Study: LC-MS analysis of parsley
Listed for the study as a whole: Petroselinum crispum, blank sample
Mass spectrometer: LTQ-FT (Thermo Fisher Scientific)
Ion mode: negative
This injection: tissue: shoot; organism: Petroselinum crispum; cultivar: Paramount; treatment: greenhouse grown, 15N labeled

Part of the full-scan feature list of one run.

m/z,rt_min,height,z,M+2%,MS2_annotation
221.0493,39.56,1.6e5,1,-,
695.1450,39.59,1.3e6,1,5,
651.1565,39.59,4.7e5,1,4,
917.2023,39.59,3.0e5,1,10,
221.0492,39.63,1.7e5,1,3,
1081.3400,39.67,3.2e5,1,16,
607.2434,39.67,1.4e5,1,5,
431.1920,39.73,1.2e6,1,1,
893.4016,39.73,2.9e5,1,10,
385.1871,39.73,1.0e5,1,-,
427.1824,39.76,2.6e5,1,-,
629.2452,39.76,1.6e5,1,6,
507.2080,39.79,1.1e6,1,2,
381.1768,39.79,3.6e5,1,1,
889.3921,39.79,1.1e5,1,21,
969.4181,39.79,1.0e5,1,-,
461.2031,39.83,2.6e5,1,2,
725.1558,39.90,5.8e5,1,6,
531.1358,39.90,2.4e5,1,3,
681.1671,39.94,1.7e5,1,5,
523.2035,40.04,1.9e5,1,2,
427.2187,40.08,1.5e5,1,-,
695.2187,40.12,2.5e5,1,5,
635.3135,40.15,1.0e5,1,5,
505.1927,40.19,4.4e5,1,-,
503.1772,40.26,3.2e5,1,3,
725.1561,40.30,5.0e5,1,6,
433.2082,40.30,2.5e5,1,-,
509.2236,40.40,1.1e6,1,2,
553.1931,40.40,1.4e5,1,3,
463.2184,40.44,5.9e5,1,1,
381.1769,40.51,1.7e5,1,-,
427.1823,40.51,1.3e5,1,-,
379.1612,40.58,1.0e5,1,-,
503.1409,40.64,2.3e5,1,3,
497.2241,40.64,1.3e5,1,-,
365.1819,40.68,1.9e5,1,-,
569.2089,40.68,1.1e5,1,-,
583.2031,40.80,5.2e5,1,3,
549.1827,40.80,2.5e5,1,3,
463.2186,40.87,3.8e5,1,2,
361.1503,40.87,1.2e5,-,-,
441.2312,40.90,1.6e5,1,-,
433.2082,40.93,2.8e5,1,-,
781.1450,40.96,1.4e6,1,6,
825.3757,40.96,1.5e5,1,9,
693.1670,40.96,1.5e5,1,-,
749.3600,40.96,1.4e5,1,7,
361.1505,41.04,6.9e5,-,-,
775.3026,41.04,2.2e5,1,6,
723.3079,41.04,1.5e5,1,-,
369.1558,41.08,1.6e5,1,-,
811.1925,41.12,5.2e5,1,5,
510.2277,41.27,1.1e5,1,-,
811.1560,41.31,6.3e5,1,8,
823.1935,41.46,1.5e5,1,8,
367.1037,41.49,2.7e5,1,-,
411.0936,41.49,2.5e5,1,-,
547.2401,41.49,1.3e5,1,3,
441.2312,41.52,1.9e5,1,-,
827.2612,41.58,1.8e5,1,4,
589.1773,41.62,4.7e5,1,3,
415.1610,41.65,5.3e5,1,1,
461.1666,41.65,4.8e5,1,2,
463.2189,41.72,1.1e5,1,-,
507.2080,41.79,1.8e6,1,2,
461.2028,41.79,8.9e5,1,1,
969.4176,41.79,1.9e5,1,16,
973.3546,41.79,1.4e5,1,13,
769.3497,41.82,1.3e5,1,-,
901.3916,41.86,2.2e5,1,9,
439.1822,41.89,5.1e5,1,2,
785.3447,41.92,1.1e5,1,-,
473.1668,41.96,1.1e5,1,-,
523.2189,41.99,1.5e5,1,-,
391.1611,42.02,4.2e5,1,1,
345.1557,42.02,2.6e5,1,-,
371.0986,42.06,3.0e5,1,2,
717.2607,42.06,1.4e5,1,6,
679.1517,42.06,1.2e5,1,-,
511.2400,42.06,1.1e5,1,-,
609.1459,42.16,5.9e5,1,4,
517.1558,42.23,1.1e6,1,2,
509.2240,42.30,5.5e5,1,2,
463.2186,42.30,4.8e5,1,2,
377.1820,42.38,1.3e5,1,-,
545.2246,42.38,1.0e5,1,-,
523.2039,42.44,1.7e5,1,-,
505.1933,42.47,2.7e5,1,-,
459.1876,42.47,1.7e5,1,-,
749.2300,42.51,2.7e5,1,10,
597.1825,42.54,1.3e6,1,3,
785.2865,42.54,1.3e6,1,-,
326.0965,42.54,7.3e5,-,-,
779.3347,42.54,1.5e5,1,8,
849.3040,42.54,1.4e5,1,9,
659.2199,42.54,1.1e5,1,8,
923.2824,42.58,1.2e6,1,12,
789.3193,42.58,2.5e5,1,6,
741.2619,42.58,1.7e5,1,25,
827.2620,42.58,1.1e5,1,20,
743.2761,42.62,2.1e6,1,7,
325.0929,42.66,1.0e7,1,1,
915.2790,42.66,2.8e5,1,11,
589.1784,42.66,1.1e5,1,-,
651.1770,42.66,1.0e5,-,-,
651.1925,42.70,1.3e7,1,7,
769.2203,42.70,1.3e5,1,8,
977.2947,42.70,1.2e5,1,16,
787.3033,42.74,4.8e5,1,5,
933.2312,42.78,2.1e5,1,15,
797.2882,42.78,2.0e5,1,-,
799.3042,42.78,1.9e5,1,9,
781.2697,42.78,1.8e5,1,9,
607.1314,42.82,1.4e5,1,-,
737.1938,42.86,3.0e5,1,6,
791.3349,42.86,1.8e5,1,8,
829.3488,42.89,9.5e5,1,8,
549.2553,42.96,8.0e5,1,2,
503.2502,42.96,2.5e5,1,-,
915.3502,42.99,2.9e5,1,8,
593.2091,42.99,2.6e5,1,4,
371.1352,43.02,1.4e5,1,-,
695.2195,43.02,1.1e5,1,-,
411.0934,43.06,7.2e5,1,1,
367.1036,43.06,4.7e5,1,-,
545.1517,43.06,2.3e5,1,-,
823.1937,43.09,4.1e5,1,7,
511.2398,43.16,5.0e5,1,3,
873.3028,43.16,4.6e5,1,9,
877.3343,43.16,2.5e5,1,10,
465.2346,43.19,2.7e5,1,-,
681.1309,43.19,1.7e5,1,6,
547.2393,43.22,1.3e6,1,3,
1009.4485,43.22,2.5e5,1,-,
959.3393,43.22,2.4e5,1,12,
725.1935,43.22,1.9e5,1,6,C32H37O19-
461.2030,43.26,5.7e5,1,1,
507.2082,43.29,9.5e5,1,2,
579.1359,43.37,1.2e5,1,-,
697.3648,43.40,2.4e5,1,6,
587.1984,43.40,2.2e5,1,4,
609.1464,43.43,1.4e5,1,-,
589.1769,43.49,9.0e5,1,-,
549.2555,43.49,4.5e5,1,3,
761.2509,43.49,3.4e5,1,7,
591.1931,43.49,2.5e5,1,4,
503.2503,43.49,1.4e5,1,-,
565.1923,43.52,1.6e6,1,3,
1109.3714,43.52,1.7e5,1,21,
1085.3873,43.52,1.0e5,1,22,
385.1144,43.56,2.6e5,1,-,
859.4187,43.56,1.3e5,1,10,
641.3029,43.59,2.0e5,1,5,
501.2377,43.68,2.2e5,1,3,
643.2245,43.68,1.1e5,1,-,
567.2086,43.72,1.2e5,1,5,
521.2032,43.72,1.2e5,1,4,
469.1349,43.76,1.9e6,1,1,
939.2767,43.76,3.3e5,1,11,
857.4029,43.76,1.3e5,1,-,
577.2901,43.83,1.3e5,1,-,
609.1465,43.90,1.1e5,1,-,
695.1825,43.94,1.9e5,1,6,
695.3490,43.97,2.5e5,1,-,
741.1876,43.97,1.9e5,1,6,
473.1668,44.12,1.1e5,1,-,
573.1828,44.12,1.1e5,1,-,
547.2394,44.19,8.2e5,1,3,
857.3453,44.23,1.4e5,1,9,
497.1664,44.27,4.7e5,1,2,
697.3649,44.27,1.7e5,1,6,
565.1929,44.31,2.2e5,1,-,
311.1139,44.35,1.2e5,1,-,
465.2709,44.42,2.0e5,1,-,
545.2640,44.46,1.5e5,1,-,
579.1357,44.49,2.9e5,1,4,C26H27O15-
621.3160,44.53,1.4e5,1,5,
375.1664,44.53,1.1e5,1,-,
431.1561,44.60,3.0e5,1,-,
347.1172,44.60,2.6e5,1,3,
547.2401,44.60,1.3e5,-,-,
1019.4551,44.76,1.0e5,1,-,
695.1463,44.80,1.1e5,1,6,
373.1871,44.84,1.3e5,1,-,
675.1767,44.87,1.1e6,1,4,
383.1352,44.87,1.1e5,1,-,
815.2039,44.91,2.4e5,1,7,
785.1924,44.94,7.4e5,1,7,C37H37O19-
679.1469,44.94,1.3e5,1,7,
509.2245,44.98,1.5e5,1,-,
603.1570,45.01,1.2e5,1,-,
921.4341,45.04,2.2e5,1,11,
463.1825,45.04,2.1e5,1,2,
687.2139,45.04,1.3e5,1,7,
549.2548,45.07,2.1e6,1,3,
503.2496,45.07,9.5e5,1,2,
967.4387,45.07,1.3e5,1,15,
615.1933,45.10,1.7e5,1,5,
811.1934,45.14,3.7e5,1,8,
